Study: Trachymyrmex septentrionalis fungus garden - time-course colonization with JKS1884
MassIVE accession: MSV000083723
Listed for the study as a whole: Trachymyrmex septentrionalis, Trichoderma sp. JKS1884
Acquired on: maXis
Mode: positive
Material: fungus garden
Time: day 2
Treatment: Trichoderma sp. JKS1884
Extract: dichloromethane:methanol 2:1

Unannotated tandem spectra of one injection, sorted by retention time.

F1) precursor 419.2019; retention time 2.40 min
-----
124.0406;0.072
133.0516;0.527
140.0695;0.068
141.0666;0.063
144.1062;0.361
158.1064;0.076
187.0788;0.067
188.0833;0.065
201.1341;0.062
208.0632;0.169
230.1419;0.089
231.1300;0.069
246.1221;0.064
258.1360;0.232
276.1446;1.000
277.1437;0.248
287.1666;0.066
331.2124;0.073
-----

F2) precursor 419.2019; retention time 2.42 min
-----
98.0982;0.076
116.0777;0.074
126.0929;0.086
133.0530;0.763
134.0569;0.074
136.0845;0.062
140.0710;0.065
141.0646;0.059
144.1049;0.200
161.0943;0.062
189.1217;0.059
208.0519;0.084
217.1288;0.083
230.1400;0.131
240.1246;0.068
258.1340;0.517
276.1444;1.000
277.1399;0.142
-----

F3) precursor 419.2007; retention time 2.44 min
-----
112.1211;0.081
115.0441;0.142
116.0726;0.083
128.0768;0.177
128.1107;0.066
133.0527;0.701
139.0899;0.066
140.0708;0.111
144.1055;0.386
187.1420;0.060
209.1312;0.082
216.1272;0.081
230.1426;0.086
241.1571;0.063
258.1326;0.365
259.1323;0.063
276.1431;1.000
277.1537;0.092
-----

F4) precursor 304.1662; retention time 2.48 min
-----
110.0755;0.040
118.0733;0.048
130.0679;0.084
132.0842;0.310
143.0770;0.049
144.0819;0.155
144.1057;0.059
146.0623;0.361
146.1182;0.068
158.1202;0.149
159.0938;0.492
160.0747;0.057
160.0982;0.078
170.0623;0.166
188.0717;1.000
189.0780;0.079
205.0997;0.086
287.1366;0.053
-----

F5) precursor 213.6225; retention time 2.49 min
-----
95.0571;0.053
110.0553;0.052
110.0764;1.000
111.0685;0.067
116.0791;0.080
122.0789;0.055
123.1195;0.052
130.0917;0.245
131.0908;0.062
135.1197;0.062
137.0952;0.076
149.1082;0.074
152.1434;0.060
156.0766;0.074
178.1392;0.120
185.0712;0.140
186.0772;0.084
195.0583;0.083
-----

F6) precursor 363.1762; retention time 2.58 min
-----
98.0656;0.098
116.0763;0.203
120.0829;0.158
130.0545;0.163
136.0797;0.239
140.0710;0.101
150.0608;0.170
156.0656;0.138
174.0755;0.209
176.0960;0.200
178.0878;0.285
186.0796;0.355
188.0957;0.137
204.0871;1.000
214.0794;0.093
215.1373;0.093
221.1318;0.130
299.1590;0.160
-----

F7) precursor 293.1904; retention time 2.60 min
-----
102.0970;0.248
103.0994;0.030
110.0706;0.042
120.0841;0.028
123.1196;0.257
124.1246;0.034
128.1139;0.029
129.1084;0.022
136.0805;0.053
145.0522;0.319
147.0529;0.023
193.1414;0.039
201.1247;0.027
202.1083;1.000
203.1129;0.145
223.0467;0.030
228.1281;0.057
284.1837;0.032
-----

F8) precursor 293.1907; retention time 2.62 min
-----
102.0964;0.380
110.0751;0.037
116.0763;0.024
123.1215;0.235
124.1260;0.025
128.1108;0.048
136.0777;0.050
145.0523;0.250
146.0561;0.029
173.0935;0.036
193.1369;0.056
202.1097;1.000
203.1140;0.107
223.0473;0.026
228.1230;0.070
229.1254;0.026
284.1897;0.030
288.2043;0.026
-----

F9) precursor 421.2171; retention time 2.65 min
-----
98.1014;0.105
120.0880;0.039
133.0531;1.000
134.0557;0.083
136.0786;0.052
144.1053;0.530
145.1088;0.042
161.0399;0.047
187.1097;0.063
189.1204;0.040
220.0990;0.072
243.1670;0.100
244.1186;0.109
258.1347;0.210
262.1271;0.640
263.1328;0.112
276.1454;0.906
277.1467;0.122
-----

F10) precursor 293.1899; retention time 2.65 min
-----
102.0958;0.240
103.0979;0.048
110.0816;0.033
116.0755;0.024
123.1216;0.164
128.1106;0.030
136.0775;0.073
140.1451;0.024
145.0527;0.142
178.0529;0.025
184.1659;0.045
193.1384;0.106
202.1096;1.000
203.1120;0.079
227.1129;0.025
228.1217;0.035
284.1833;0.038
291.1586;0.028
-----

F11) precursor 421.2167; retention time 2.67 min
-----
98.1024;0.069
99.1049;0.041
115.0422;0.051
133.0526;0.980
134.0543;0.100
144.1047;0.413
145.1088;0.037
161.0476;0.035
187.1125;0.032
216.1252;0.040
224.0545;0.038
240.1271;0.056
244.1174;0.073
258.1332;0.164
262.1288;0.408
276.1444;1.000
277.1483;0.120
421.2186;0.039
-----

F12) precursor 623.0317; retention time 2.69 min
-----
287.9474;0.049
289.9434;0.074
331.9538;0.097
351.9591;0.075
373.9644;0.045
393.9697;0.214
395.9666;0.047
413.9760;0.155
415.9717;0.144
455.9864;0.199
457.9835;0.058
475.9933;0.227
477.9886;0.407
478.9869;0.047
540.0054;1.000
541.0099;0.106
558.0167;0.331
623.0323;0.949
-----

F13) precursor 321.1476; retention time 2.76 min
-----
99.0606;1.000
112.0447;0.154
116.0766;0.077
120.0852;0.382
127.0548;0.081
129.1056;0.167
130.0539;0.903
131.0535;0.079
145.0637;0.319
159.0869;0.111
174.0646;0.074
174.0953;0.074
175.0793;0.279
177.0353;0.155
178.0163;0.215
183.1173;0.091
195.0467;0.172
227.1087;0.098
-----

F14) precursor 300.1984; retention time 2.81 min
-----
102.0920;0.029
123.1212;0.078
142.0883;0.025
143.0953;0.075
143.1215;0.077
144.1059;1.000
145.0512;0.062
159.0673;0.096
171.1157;0.032
176.0924;0.025
189.1239;0.028
202.1086;0.312
203.1135;0.051
216.1246;0.305
217.1290;0.026
227.1414;0.051
245.1521;0.114
250.1541;0.026
-----

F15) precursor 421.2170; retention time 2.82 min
-----
98.1007;0.024
102.0615;0.020
130.0893;0.110
133.0534;0.769
134.0573;0.047
144.1049;0.250
145.1093;0.027
161.0474;0.021
201.1244;0.022
216.1244;0.077
217.1264;0.021
243.1700;0.033
244.1179;0.295
245.1206;0.032
262.1283;1.000
263.1323;0.098
-----

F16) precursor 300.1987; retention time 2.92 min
-----
102.0963;0.572
115.0420;0.068
123.1201;0.293
128.1081;0.050
132.1070;0.055
143.0937;0.057
143.1200;0.045
145.0511;0.183
159.0692;0.130
162.0780;0.059
184.1747;0.050
193.1412;0.121
202.1097;1.000
203.1131;0.103
216.1237;0.627
217.1280;0.133
228.1252;0.044
245.1489;0.107
-----

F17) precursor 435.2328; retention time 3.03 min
-----
98.1011;0.063
115.0453;0.033
120.0862;0.022
133.0532;1.000
134.0544;0.048
135.0580;0.022
144.1052;0.148
161.0445;0.041
166.0522;0.029
201.1216;0.022
230.1353;0.026
234.1108;0.127
257.1863;0.041
258.1346;0.259
276.1433;0.946
277.1462;0.094
278.1520;0.021
435.2346;0.031
-----

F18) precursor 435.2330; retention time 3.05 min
-----
98.1012;0.063
115.0428;0.046
133.0529;1.000
134.0563;0.038
144.1049;0.128
230.1376;0.053
234.1160;0.033
257.1898;0.026
258.1351;0.155
276.1441;0.720
277.1478;0.066
-----

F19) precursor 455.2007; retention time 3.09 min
-----
119.0361;0.030
120.0829;0.058
130.0708;0.037
132.0842;0.622
133.0880;0.060
178.0881;1.000
179.0916;0.114
183.1139;0.042
200.1406;0.214
228.1377;0.079
250.1075;0.067
251.1141;0.031
278.1023;0.212
291.1740;0.049
296.1125;0.870
297.1165;0.135
298.1225;0.040
455.2043;0.029
-----

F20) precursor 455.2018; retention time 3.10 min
-----
119.0394;0.031
120.0843;0.071
130.0693;0.032
132.0841;0.570
133.0880;0.063
178.0878;1.000
179.0908;0.068
200.1407;0.075
201.1264;0.040
228.1350;0.030
250.1075;0.058
278.1015;0.136
291.1690;0.072
296.1124;0.887
297.1152;0.135
298.1270;0.047
344.1288;0.031
455.2018;0.032
-----

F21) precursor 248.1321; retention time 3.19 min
-----
105.0058;0.024
107.0919;0.026
109.1058;0.231
110.1122;0.033
122.0315;0.056
125.0982;0.024
127.1130;0.059
159.0859;1.000
160.0904;0.119
161.0832;0.058
184.1138;0.022
222.0780;0.032
231.1501;0.024
240.0221;0.021
-----

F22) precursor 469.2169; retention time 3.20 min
-----
115.0447;0.101
116.0724;0.073
133.0527;0.913
134.0547;0.058
144.1053;0.120
196.1472;0.144
197.1290;0.284
214.1569;0.471
215.1598;0.067
224.1411;0.123
225.1214;0.053
229.1568;0.055
242.1490;0.202
258.1336;0.274
259.1423;0.052
276.1453;1.000
277.1467;0.153
355.2363;0.086
-----

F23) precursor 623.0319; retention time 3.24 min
-----
269.9369;0.053
287.9466;0.049
289.9424;0.062
290.9272;0.053
331.9523;0.143
351.9599;0.095
373.9646;0.050
393.9701;0.251
413.9755;0.150
415.9716;0.140
455.9862;0.210
457.9823;0.070
475.9924;0.249
477.9880;0.411
540.0059;1.000
541.0087;0.126
558.0160;0.345
623.0317;0.958
-----

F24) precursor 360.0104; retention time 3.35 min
-----
102.0977;0.186
110.0771;0.127
116.0764;0.087
123.1188;0.105
145.0562;0.122
159.0688;0.148
159.1230;0.091
199.1760;0.119
201.1311;0.114
202.1082;0.492
203.1108;0.251
216.1261;1.000
217.1198;0.173
228.1229;0.087
266.1687;0.086
321.1672;0.087
340.2000;0.124
343.1485;0.135
-----

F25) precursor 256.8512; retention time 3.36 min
-----
101.0310;0.077
102.0963;0.832
123.1192;0.201
124.1239;0.060
145.0540;0.372
150.1232;0.056
151.0070;0.057
151.1174;0.059
153.1301;0.056
156.0894;0.062
162.0770;0.202
184.1679;0.090
191.1429;0.056
202.1096;1.000
203.1119;0.162
233.0676;0.080
235.0666;0.075
255.1612;0.066
-----

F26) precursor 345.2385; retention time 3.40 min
-----
114.0987;0.041
114.1320;1.000
115.1353;0.071
120.0854;0.219
142.0889;0.032
158.0969;0.030
175.1220;0.196
176.1264;0.028
185.1063;0.074
202.1057;0.024
233.1652;0.241
234.1668;0.053
261.1602;0.075
271.1785;0.059
288.2037;0.085
-----

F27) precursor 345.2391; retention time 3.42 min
-----
114.1318;1.000
115.1326;0.057
120.0852;0.207
142.0907;0.025
146.1226;0.035
159.0942;0.023
173.1294;0.025
175.1216;0.199
185.1030;0.140
186.1126;0.029
210.1435;0.024
227.1741;0.028
233.1657;0.226
234.1713;0.086
261.1563;0.075
271.1853;0.040
272.1766;0.029
288.2043;0.091
-----

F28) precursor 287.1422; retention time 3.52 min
-----
138.1313;0.046
145.0511;0.025
156.0877;0.022
157.0948;0.030
170.0977;0.025
184.1355;0.298
216.1068;1.000
217.1093;0.125
218.1030;0.029
285.2012;0.038
-----

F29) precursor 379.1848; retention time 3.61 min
-----
120.0847;0.041
146.0636;0.027
166.0522;0.161
178.0512;0.161
220.0610;0.029
220.0986;1.000
221.1007;0.107
234.1130;0.277
235.1201;0.038
331.2130;0.022
-----

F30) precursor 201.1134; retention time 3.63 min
-----
95.0915;1.000
96.0928;0.131
98.9818;0.047
105.0742;0.036
109.0704;0.091
109.1067;0.372
110.1091;0.051
119.0895;0.236
120.0977;0.036
133.9924;0.040
137.0996;0.154
139.0503;0.041
147.0516;0.042
155.1092;0.036
167.0451;0.051
168.0436;0.038
169.0198;0.037
199.1399;0.043
-----

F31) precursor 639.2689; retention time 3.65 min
-----
239.0605;0.058
257.0706;0.215
258.0750;0.028
275.0804;1.000
276.0832;0.166
277.0817;0.024
439.1615;0.541
440.1660;0.141
602.0207;0.034
-----

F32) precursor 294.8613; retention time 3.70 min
-----
95.0559;0.063
102.0965;0.176
123.1194;0.312
145.0526;0.230
146.0972;0.066
159.0669;0.256
160.0688;0.078
184.1365;0.088
202.1101;1.000
216.1258;0.185
217.1260;0.100
227.1349;0.133
228.1234;0.115
235.0905;0.063
271.1771;0.065
279.0187;0.067
293.1727;0.106
293.2215;0.081
-----

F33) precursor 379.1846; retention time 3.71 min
-----
164.0410;0.023
166.0516;0.082
178.0518;0.706
179.0522;0.063
192.0678;0.281
193.1342;0.020
202.1083;0.033
215.1483;0.020
218.0787;0.024
220.1014;0.033
222.0338;0.030
234.0813;0.042
234.1136;1.000
235.1179;0.089
236.1233;0.025
262.1051;0.026
-----

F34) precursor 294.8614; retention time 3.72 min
-----
102.0962;0.160
123.1199;0.352
135.1193;0.085
145.0536;0.292
159.0688;0.215
166.0959;0.093
171.1162;0.086
184.0925;0.106
189.1304;0.085
191.1422;0.090
202.1077;1.000
203.1057;0.121
213.1277;0.258
216.1220;0.490
227.1359;0.098
231.1387;0.153
233.0982;0.111
293.1432;0.162
-----

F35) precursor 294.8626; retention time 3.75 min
-----
95.0902;0.112
102.0974;0.263
103.1027;0.122
123.1192;0.411
135.1203;0.142
145.0523;0.550
159.0621;0.135
177.1291;0.114
202.1100;1.000
203.1166;0.203
216.1234;0.359
218.1282;0.101
227.1427;0.177
228.1115;0.109
231.1392;0.200
233.1451;0.114
245.1489;0.330
293.1336;0.111
-----

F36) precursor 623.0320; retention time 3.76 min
-----
269.9377;0.063
287.9472;0.046
289.9430;0.081
291.9396;0.057
331.9527;0.093
351.9592;0.081
353.9565;0.055
393.9699;0.226
413.9762;0.158
415.9724;0.145
455.9863;0.214
457.9819;0.066
475.9926;0.236
477.9878;0.396
540.0060;1.000
541.0080;0.132
558.0159;0.342
623.0319;0.961
-----

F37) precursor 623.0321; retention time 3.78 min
-----
289.9450;0.074
290.9274;0.050
331.9533;0.126
351.9586;0.071
353.9557;0.049
393.9704;0.261
395.9658;0.050
413.9763;0.164
415.9727;0.157
455.9868;0.219
457.9821;0.091
475.9938;0.248
477.9896;0.416
540.0061;0.999
541.0082;0.116
558.0161;0.346
559.0195;0.044
623.0322;1.000
-----

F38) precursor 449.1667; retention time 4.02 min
-----
136.0652;0.142
145.0478;0.075
185.1355;0.050
188.0679;0.054
192.0640;0.048
196.0829;0.042
225.1103;0.052
269.1334;0.042
283.0069;0.043
290.0702;0.060
291.1369;0.077
319.1827;0.046
333.1522;0.044
336.0852;1.000
337.0900;0.170
363.1721;0.042
410.0558;0.055
449.1684;0.194
-----

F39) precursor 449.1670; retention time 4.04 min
-----
145.0344;0.065
159.1141;0.084
186.0861;0.087
200.1636;0.062
203.1152;0.077
203.1391;0.073
213.1608;0.073
216.1250;0.068
260.0317;0.067
267.0576;0.061
268.0894;0.127
290.0762;0.082
317.0904;0.088
336.0847;1.000
337.0825;0.093
341.1425;0.065
359.2460;0.064
449.1681;0.351
-----

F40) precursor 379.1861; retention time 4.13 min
-----
109.1036;0.071
119.0744;0.138
123.1201;0.094
130.0566;0.091
151.9779;0.078
156.0898;0.070
157.0589;0.081
178.1678;0.068
186.1122;0.183
198.1065;0.075
200.1339;0.078
202.1081;0.354
217.1249;0.070
220.0981;1.000
231.1062;0.073
331.2203;0.173
331.8640;0.068
340.1946;0.070
-----

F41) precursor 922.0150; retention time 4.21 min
-----
162.0559;0.042
189.1167;0.045
201.1282;0.073
207.0973;0.053
274.1387;0.042
303.1198;0.447
304.0986;0.042
304.1298;0.083
325.0992;0.065
377.2012;0.049
420.1866;0.045
553.2806;0.047
561.9776;0.044
622.0214;0.055
643.9623;0.051
644.0142;0.086
713.9565;0.045
922.0120;1.000
-----

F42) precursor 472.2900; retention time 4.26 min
-----
101.0274;0.073
102.0952;0.073
123.1202;0.172
151.0549;0.060
157.0885;0.053
159.0670;0.278
201.1119;0.082
202.1161;0.102
216.1252;1.000
217.1209;0.068
242.1442;0.049
258.1702;0.654
259.1756;0.076
284.1865;0.071
294.1121;0.055
371.2202;0.078
372.2247;0.075
472.2907;0.087
-----

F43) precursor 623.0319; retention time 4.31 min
-----
289.9435;0.057
290.9268;0.043
331.9535;0.120
351.9598;0.080
353.9554;0.046
393.9692;0.218
395.9659;0.044
413.9757;0.142
415.9714;0.136
455.9861;0.193
457.9835;0.062
475.9945;0.209
477.9890;0.359
478.9875;0.044
540.0051;1.000
541.0080;0.112
558.0160;0.326
623.0318;0.924
-----

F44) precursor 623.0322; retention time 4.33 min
-----
289.9433;0.067
290.9278;0.041
329.9569;0.041
331.9524;0.128
351.9592;0.089
353.9555;0.053
373.9644;0.047
393.9704;0.218
413.9766;0.145
415.9717;0.144
455.9874;0.200
457.9829;0.061
475.9929;0.239
477.9888;0.382
540.0057;1.000
541.0071;0.123
558.0165;0.326
623.0317;0.905
-----

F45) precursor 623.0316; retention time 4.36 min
-----
287.9461;0.041
289.9435;0.043
331.9505;0.099
351.9579;0.078
353.9550;0.050
393.9699;0.180
395.9649;0.039
413.9755;0.142
415.9695;0.102
455.9857;0.168
457.9816;0.065
475.9929;0.182
477.9874;0.352
478.9877;0.045
540.0043;1.000
541.0064;0.101
558.0153;0.299
623.0313;0.988
-----

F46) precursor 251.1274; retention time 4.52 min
-----
105.0725;0.047
111.0454;0.041
121.0341;0.441
149.0630;1.000
150.0662;0.160
169.0043;0.062
177.0958;0.126
178.1007;0.044
180.1721;0.045
193.1246;0.050
199.1587;0.048
202.1135;0.050
205.0440;0.047
205.1250;0.518
206.1266;0.090
217.0784;0.081
229.9249;0.043
242.0173;0.050
-----

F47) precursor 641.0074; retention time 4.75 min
-----
133.0651;0.096
138.0731;0.102
186.0279;0.104
195.1005;0.102
254.0838;0.113
268.1185;0.096
271.1881;0.101
281.1299;0.101
284.1785;0.132
287.9469;0.102
298.1004;0.104
316.9385;0.123
348.1932;0.098
455.9917;0.118
582.0321;0.096
602.0189;1.000
603.0222;0.180
604.0236;0.166
-----

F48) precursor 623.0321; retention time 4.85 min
-----
125.9957;0.052
287.9484;0.056
289.9435;0.069
331.9526;0.130
333.9491;0.050
351.9582;0.091
373.9626;0.061
393.9712;0.243
413.9760;0.155
415.9720;0.134
455.9874;0.218
457.9832;0.067
475.9928;0.249
477.9888;0.395
540.0054;1.000
541.0075;0.112
558.0156;0.356
623.0320;0.924
-----

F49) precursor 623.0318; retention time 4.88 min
-----
287.9487;0.049
289.9435;0.072
331.9535;0.142
333.9495;0.045
351.9591;0.078
353.9556;0.049
393.9688;0.225
413.9756;0.147
415.9703;0.149
455.9870;0.183
457.9822;0.064
475.9926;0.240
477.9888;0.382
478.9896;0.047
540.0055;1.000
541.0070;0.111
558.0158;0.304
623.0328;0.832
-----

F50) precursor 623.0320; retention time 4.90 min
-----
287.9479;0.044
289.9445;0.067
290.9281;0.042
331.9527;0.134
351.9593;0.083
353.9562;0.055
393.9702;0.262
395.9659;0.048
413.9760;0.167
415.9727;0.120
455.9861;0.203
457.9816;0.063
475.9941;0.225
477.9888;0.415
540.0059;1.000
541.0089;0.122
558.0173;0.349
623.0325;0.945
-----

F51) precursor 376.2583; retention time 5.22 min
-----
125.0750;0.024
126.0589;0.022
191.1197;0.010
208.1450;0.050
209.1297;0.250
210.1324;0.031
218.1294;0.103
219.1162;0.033
274.1919;0.019
275.1750;0.123
276.1770;0.021
292.2017;0.309
293.1872;0.203
294.1882;0.026
302.1859;0.377
303.1880;0.063
358.2480;0.029
376.2579;1.000
-----

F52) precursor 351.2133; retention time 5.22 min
-----
119.0901;0.035
139.0332;0.024
147.0652;0.024
164.0517;0.026
175.1554;0.030
190.9637;0.026
202.1083;0.046
209.0495;0.062
211.0961;0.199
227.0632;0.032
233.1589;0.024
245.0706;0.083
264.0971;0.025
273.0757;0.024
277.1360;0.026
288.9875;0.026
297.1184;0.032
351.2117;1.000
-----

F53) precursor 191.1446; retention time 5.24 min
-----
103.0592;0.081
105.0735;0.072
107.0540;1.000
108.0538;0.057
121.0689;0.383
122.0736;0.072
132.0585;0.063
133.0685;0.129
133.1071;0.028
135.0854;0.031
144.0643;0.024
145.0633;0.027
146.0757;0.154
147.0794;0.033
149.1013;0.050
159.0781;0.027
161.0989;0.188
162.1021;0.049
-----

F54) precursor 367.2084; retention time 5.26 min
-----
107.0547;0.040
119.0923;0.038
133.0323;0.037
181.1204;0.039
197.0488;0.039
205.1255;0.078
207.0999;1.000
208.1011;0.131
217.0848;0.045
219.0953;0.048
221.1193;0.076
224.1320;0.042
225.1167;0.038
229.0698;0.039
242.1377;0.038
247.0865;0.043
333.2017;0.165
334.2059;0.072
-----

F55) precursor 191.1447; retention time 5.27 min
-----
98.9656;0.026
103.0602;0.137
107.0549;1.000
108.0569;0.135
121.0693;0.431
122.0682;0.021
123.0836;0.031
133.0689;0.040
135.0861;0.070
145.0669;0.026
149.0990;0.111
161.1026;0.020
-----

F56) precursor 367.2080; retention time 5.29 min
-----
109.0018;0.047
109.1099;0.050
122.0976;0.053
135.0823;0.076
154.1247;0.101
170.1153;0.076
194.1178;0.059
205.1167;0.072
207.1006;1.000
208.1066;0.112
209.1096;0.069
221.1144;0.102
224.1285;0.150
233.1114;0.092
242.1457;0.094
261.1084;0.072
279.1194;0.069
333.2003;0.127
-----

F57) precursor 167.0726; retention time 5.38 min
-----
95.0548;0.485
96.0573;0.055
103.0622;0.030
111.0486;0.132
121.0333;1.000
121.0683;0.026
122.0367;0.131
123.0485;0.411
124.0508;0.029
139.0411;0.028
149.0622;0.123
151.0766;0.149
-----

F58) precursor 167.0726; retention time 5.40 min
-----
95.0556;0.398
96.0573;0.040
105.0719;0.025
106.0752;0.031
107.0545;0.046
110.0454;0.028
111.0483;0.076
121.0328;1.000
121.0700;0.023
122.0374;0.103
123.0471;0.590
124.0521;0.080
131.0538;0.038
139.0440;0.022
149.0654;0.082
150.0687;0.033
151.0784;0.222
167.0734;0.045
-----

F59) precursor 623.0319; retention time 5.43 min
-----
287.9470;0.043
289.9412;0.054
331.9542;0.093
351.9604;0.060
353.9535;0.044
393.9697;0.188
413.9759;0.126
415.9719;0.111
455.9869;0.154
457.9832;0.055
475.9918;0.181
477.9893;0.346
478.9885;0.044
540.0050;0.886
541.0079;0.105
558.0167;0.274
559.0186;0.043
623.0320;1.000
-----

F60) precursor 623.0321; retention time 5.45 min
-----
287.9462;0.043
289.9436;0.074
311.9471;0.039
331.9548;0.097
351.9593;0.080
353.9529;0.042
393.9698;0.213
413.9767;0.130
415.9735;0.130
455.9853;0.197
457.9821;0.057
475.9943;0.193
477.9883;0.379
478.9870;0.062
540.0060;0.956
541.0082;0.127
558.0165;0.359
623.0321;1.000
-----

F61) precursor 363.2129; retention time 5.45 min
-----
109.1057;0.052
141.1361;0.043
177.0151;0.041
179.0748;0.041
196.9940;0.039
201.1201;0.038
202.1084;0.091
209.1331;0.044
226.1785;0.042
249.1079;0.112
277.2148;0.048
292.0945;0.040
313.1015;0.055
315.0664;0.057
331.1864;0.150
346.2731;0.038
348.1656;0.042
363.2136;1.000
-----

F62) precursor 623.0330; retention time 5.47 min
-----
287.9475;0.043
289.9450;0.069
291.9385;0.047
331.9524;0.105
351.9596;0.073
393.9683;0.190
395.9662;0.053
413.9758;0.118
415.9724;0.122
455.9866;0.193
457.9836;0.062
475.9922;0.218
477.9880;0.413
478.9847;0.044
540.0050;0.964
541.0092;0.106
558.0153;0.341
623.0319;1.000
-----

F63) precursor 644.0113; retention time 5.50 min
-----
114.0587;0.049
235.1484;0.048
270.2762;0.060
282.2823;0.129
300.2847;0.060
318.2991;0.489
319.3009;0.156
329.1450;0.069
331.1411;0.062
331.1841;0.206
332.1901;0.191
335.2175;1.000
336.2247;0.074
337.2189;0.053
365.1630;0.046
540.0029;0.048
602.0220;0.061
644.0037;0.147
-----

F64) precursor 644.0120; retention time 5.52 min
-----
177.1256;0.078
240.1246;0.040
264.2735;0.061
282.2775;0.295
283.2798;0.072
284.0818;0.046
300.2903;0.369
301.2849;0.066
318.2604;0.083
318.3033;1.000
319.3004;0.122
331.1866;0.092
335.2189;0.499
336.2144;0.053
593.1863;0.038
602.0114;0.082
641.3524;0.048
644.0179;0.042
-----

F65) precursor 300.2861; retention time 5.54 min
-----
106.0908;0.135
123.1190;0.276
135.1243;0.185
140.1473;0.942
149.0692;0.157
161.1324;0.306
209.1577;0.263
235.1691;0.317
255.2957;0.220
259.0490;0.146
264.2728;0.330
270.2819;0.259
280.2618;0.272
281.2672;0.243
282.2768;0.413
282.3164;0.287
298.3059;0.361
300.2854;1.000
-----

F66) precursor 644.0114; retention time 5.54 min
-----
122.0747;0.073
155.0733;0.074
181.0887;0.134
230.1805;0.072
282.2778;0.082
300.2947;0.241
318.2996;0.710
319.2983;0.090
331.1864;1.000
332.1939;0.344
333.2031;0.258
334.2044;0.097
335.2199;0.895
355.1902;0.080
411.2002;0.074
560.1383;0.075
602.0093;0.092
644.0105;0.313
-----

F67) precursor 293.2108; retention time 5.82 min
-----
95.0530;0.046
95.0914;0.066
101.0302;0.047
121.0672;0.053
127.1089;0.053
137.0636;0.051
143.0840;0.046
145.0478;0.128
151.1167;0.099
190.1325;0.050
202.1041;0.110
203.1033;0.058
216.1248;0.066
220.1028;0.048
249.1845;0.100
259.0475;0.051
275.1978;0.064
293.2096;1.000
-----

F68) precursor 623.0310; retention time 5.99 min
-----
287.9499;0.048
289.9428;0.075
331.9539;0.122
351.9598;0.104
353.9551;0.049
373.9629;0.048
393.9688;0.228
413.9766;0.136
415.9708;0.145
455.9875;0.204
457.9825;0.071
475.9925;0.230
477.9872;0.367
478.9859;0.055
540.0051;1.000
541.0062;0.113
558.0156;0.315
623.0320;0.839
-----

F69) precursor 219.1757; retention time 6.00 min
-----
95.0531;0.025
98.9881;0.026
104.0624;0.059
107.0546;1.000
108.0578;0.099
117.0721;0.026
121.0694;0.175
122.0782;0.031
133.0652;0.034
135.0850;0.172
143.0878;0.040
144.0630;0.027
144.0966;0.030
146.0854;0.026
147.0695;0.038
150.1012;0.027
163.1152;0.042
189.1329;0.036
-----

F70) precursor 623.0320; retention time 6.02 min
-----
269.9365;0.044
287.9471;0.053
289.9404;0.059
331.9534;0.105
351.9588;0.076
373.9623;0.043
393.9702;0.209
413.9753;0.147
415.9713;0.131
455.9875;0.184
457.9828;0.059
475.9925;0.227
477.9885;0.336
478.9892;0.051
540.0063;1.000
541.0057;0.115
558.0162;0.332
623.0314;0.947
-----

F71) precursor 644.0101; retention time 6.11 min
-----
124.9876;0.050
135.0780;0.119
147.1191;0.077
180.0181;0.045
205.1212;0.069
206.1296;1.000
247.1227;0.048
257.1053;0.073
269.0815;0.055
328.9706;0.050
333.1642;0.053
333.2002;0.232
334.2056;0.124
335.2170;0.542
336.1902;0.057
351.1751;0.055
353.1913;0.049
369.1935;0.063
-----

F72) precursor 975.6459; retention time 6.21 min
-----
229.0765;0.195
241.0747;0.143
247.0847;0.836
248.0958;0.057
259.0845;0.617
260.0865;0.077
287.1136;0.083
333.1738;0.150
339.1878;0.054
351.1833;1.000
352.1848;0.153
353.1891;0.055
367.1807;0.075
369.1937;0.526
370.2002;0.137
371.2080;0.069
373.1750;0.052
395.1703;0.104
-----

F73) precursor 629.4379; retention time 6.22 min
-----
207.0989;0.119
247.1311;0.039
315.1548;0.030
317.2079;1.000
318.2103;0.191
319.2146;0.034
335.2175;0.040
351.1850;0.041
369.1938;0.042
-----

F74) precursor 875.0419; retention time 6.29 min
-----
296.1984;0.242
300.1567;0.402
381.2499;0.240
412.2547;0.168
413.2401;0.701
414.2412;0.147
498.2925;0.327
512.3073;1.000
513.3058;0.251
523.3275;0.227
608.3784;0.261
612.4094;0.568
613.4146;0.190
625.3646;0.155
725.4178;0.379
726.4232;0.151
824.4916;0.192
839.5305;0.238
-----
